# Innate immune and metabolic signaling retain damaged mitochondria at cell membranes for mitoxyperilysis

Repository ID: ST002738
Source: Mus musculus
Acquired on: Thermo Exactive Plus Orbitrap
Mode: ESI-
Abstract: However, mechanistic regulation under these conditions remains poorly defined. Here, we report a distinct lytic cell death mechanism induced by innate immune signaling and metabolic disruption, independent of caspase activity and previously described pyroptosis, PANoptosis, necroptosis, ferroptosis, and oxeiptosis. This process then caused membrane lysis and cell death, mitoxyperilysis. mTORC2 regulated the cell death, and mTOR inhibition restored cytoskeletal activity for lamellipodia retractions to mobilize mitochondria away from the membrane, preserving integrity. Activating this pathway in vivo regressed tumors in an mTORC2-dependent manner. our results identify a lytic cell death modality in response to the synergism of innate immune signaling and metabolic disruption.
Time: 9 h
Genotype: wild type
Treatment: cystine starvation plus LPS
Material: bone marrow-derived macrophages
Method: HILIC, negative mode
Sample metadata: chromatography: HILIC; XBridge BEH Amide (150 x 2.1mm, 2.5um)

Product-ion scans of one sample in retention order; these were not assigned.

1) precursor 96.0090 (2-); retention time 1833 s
96.009 100
77.969 61
52.019 42
68.014 35
94.385 7
110.736 6
106.873 6
88.649 6
78.424 6
108.993 6
103.597 6
78.427 6
87.654 5
53.794 5
56.904 5
80.129 5
56.961 5
52.919 4

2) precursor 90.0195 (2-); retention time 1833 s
90.019 100
72.009 16
85.813 15
52.113 13
58.758 12
99.945 12
66.870 12
63.819 12
55.728 12
67.517 12

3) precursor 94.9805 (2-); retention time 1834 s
76.970 100
94.981 54
68.014 3

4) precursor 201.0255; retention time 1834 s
59.013 100
157.036 9
201.026 7
159.015 3

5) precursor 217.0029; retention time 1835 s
59.013 100
174.993 41
217.003 7
156.999 3

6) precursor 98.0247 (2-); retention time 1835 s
98.025 100
71.013 1
88.687 1
60.853 1
65.161 1
56.110 1

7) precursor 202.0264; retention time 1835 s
59.013 100
60.017 12
202.027 6
158.036 6
160.016 2

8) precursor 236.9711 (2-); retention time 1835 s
194.982 100
59.013 36
176.971 14
133.968 3
152.971 2
78.959 2

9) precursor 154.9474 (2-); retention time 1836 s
154.947 100
172.958 7
113.061 2
59.013 1
150.239 1
84.756 1
80.616 1
63.110 1
117.706 1
106.006 1
91.678 1
70.299 1
59.000 1
99.560 1
63.506 1
72.140 1
64.369 1
64.085 1

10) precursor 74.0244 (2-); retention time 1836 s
74.024 100
57.993 43
58.005 12
76.490 2
79.659 2
59.889 2

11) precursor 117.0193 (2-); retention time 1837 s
73.029 100
117.019 24
99.009 9

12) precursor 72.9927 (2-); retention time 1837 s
72.993 100
77.070 1
68.822 1
69.592 1
54.125 1
88.174 1
50.293 1
51.477 1
